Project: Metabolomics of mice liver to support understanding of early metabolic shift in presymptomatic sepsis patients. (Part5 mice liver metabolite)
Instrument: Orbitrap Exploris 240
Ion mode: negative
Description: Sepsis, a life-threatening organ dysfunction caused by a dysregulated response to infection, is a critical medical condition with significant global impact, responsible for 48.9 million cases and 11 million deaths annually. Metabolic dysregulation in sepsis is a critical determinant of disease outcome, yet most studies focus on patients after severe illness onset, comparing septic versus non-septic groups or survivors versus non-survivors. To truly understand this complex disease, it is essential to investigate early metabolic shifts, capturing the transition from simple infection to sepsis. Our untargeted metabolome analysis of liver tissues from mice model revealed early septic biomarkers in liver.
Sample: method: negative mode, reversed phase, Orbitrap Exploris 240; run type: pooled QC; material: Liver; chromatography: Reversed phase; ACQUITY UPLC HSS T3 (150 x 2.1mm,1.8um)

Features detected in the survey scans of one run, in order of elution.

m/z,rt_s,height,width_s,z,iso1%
434.867,60,9.6e4,4,1,29
178.949,60,7.4e4,4,-,-
303.913,60,7.0e4,30,-,-
308.865,60,6.7e4,10,-,-
340.946,60,6.4e4,2,-,-
312.917,60,6.4e4,4,-,-
388.937,60,6.1e4,2,-,-
149.937,60,6.0e4,3,-,-
102.989,60,5.7e4,3,-,-
161.926,60,5.1e4,55,-,-
260.919,60,5.0e4,4,-,-
244.964,60,4.9e4,2,-,-
297.877,60,4.5e4,3,-,-
117.936,60,4.4e4,5,-,-
317.886,60,4.2e4,4,-,-
450.841,60,4.1e4,4,-,-
175.969,60,4.0e4,3,-,-
163.941,61,2.7e5,56,-,-
136.872,61,2.4e5,4,1,7
134.875,61,2.0e5,4,-,-
312.903,61,1.8e5,3,-,-
180.862,61,1.4e5,5,-,-
314.900,61,1.2e5,3,-,-
178.865,61,1.2e5,4,-,-
276.876,61,8.9e4,3,1,24
274.879,61,8.8e4,3,-,-
144.904,61,8.5e4,4,-,-
307.907,61,8.2e4,3,-,-
110.943,61,8.0e4,3,-,-
188.894,61,7.3e4,3,-,-
154.933,61,7.2e4,3,-,-
182.860,61,6.6e4,3,-,-
205.936,61,6.6e4,52,-,-
100.914,61,6.4e4,4,-,-
190.891,61,5.9e4,3,-,-
102.911,61,5.1e4,3,-,-
420.889,61,4.8e4,3,-,-
156.930,61,4.7e4,3,-,-
140.868,61,4.6e4,4,-,-
168.836,62,2.7e5,3,-,-
172.830,62,2.6e5,4,-,-
193.839,62,5.2e4,3,-,-
285.909,62,4.6e4,13,-,-
129.936,63,1.6e5,6,-,-
625.187,63,6.4e4,3,-,-
226.966,63,9.9e4,3,-,-
131.083,64,1.6e5,3,-,-
84.991,64,4.2e4,3,-,-
326.903,65,8.7e4,3,-,-
232.130,65,6.0e4,3,-,-
192.929,65,5.0e4,3,-,-
159.869,65,2.3e5,2,-,-
176.936,65,1.6e5,3,-,-
196.894,65,8.7e4,5,-,-
98.974,65,7.8e4,4,-,-
214.892,65,6.9e4,2,-,-
140.012,66,2.3e5,3,-,-
168.836,67,2.8e5,5,-,-
289.033,67,2.1e5,3,-,-
216.135,67,1.7e5,4,-,-
138.860,67,1.1e5,5,-,-
74.025,67,2.5e5,3,-,-
201.071,67,1.5e5,5,-,-
88.040,67,1.3e5,4,-,-
99.009,67,9.3e4,10,-,-
260.125,67,7.1e4,4,-,-
203.074,67,6.0e4,5,-,-
257.819,68,2.9e5,2,-,-
178.815,68,2.8e5,3,-,-
131.046,68,2.4e5,5,-,-
215.869,68,1.9e5,3,-,-
79.957,68,1.7e5,3,-,-
269.938,68,1.6e5,3,-,-
217.866,68,1.6e5,3,-,-
251.018,68,1.3e5,2,-,-
125.007,68,1.2e5,2,-,-
310.941,68,1.2e5,3,-,-
223.932,68,7.1e4,3,-,-
300.049,69,2.9e5,4,-,-
209.030,69,1.7e5,4,-,-
176.817,69,1.6e5,3,-,-
180.813,69,1.2e5,3,-,-
115.004,69,6.5e4,5,-,-
142.944,69,2.8e5,3,-,-
129.936,69,2.5e5,5,-,-
191.067,69,2.2e5,3,-,-
103.004,69,2.1e5,6,-,-
177.913,69,2.0e5,3,-,-
108.012,69,1.7e5,2,-,-
205.035,69,1.6e5,3,-,-
133.014,69,1.5e5,3,-,-
85.947,69,9.8e4,3,-,-
203.937,69,9.8e4,3,-,-
158.931,69,8.4e4,4,-,-
176.942,69,8.2e4,3,-,-
183.848,69,7.0e4,3,-,-
159.947,69,4.7e4,3,-,-
161.057,70,2.2e5,3,-,-
221.903,70,2.1e5,3,-,-
218.078,70,1.9e5,3,-,-
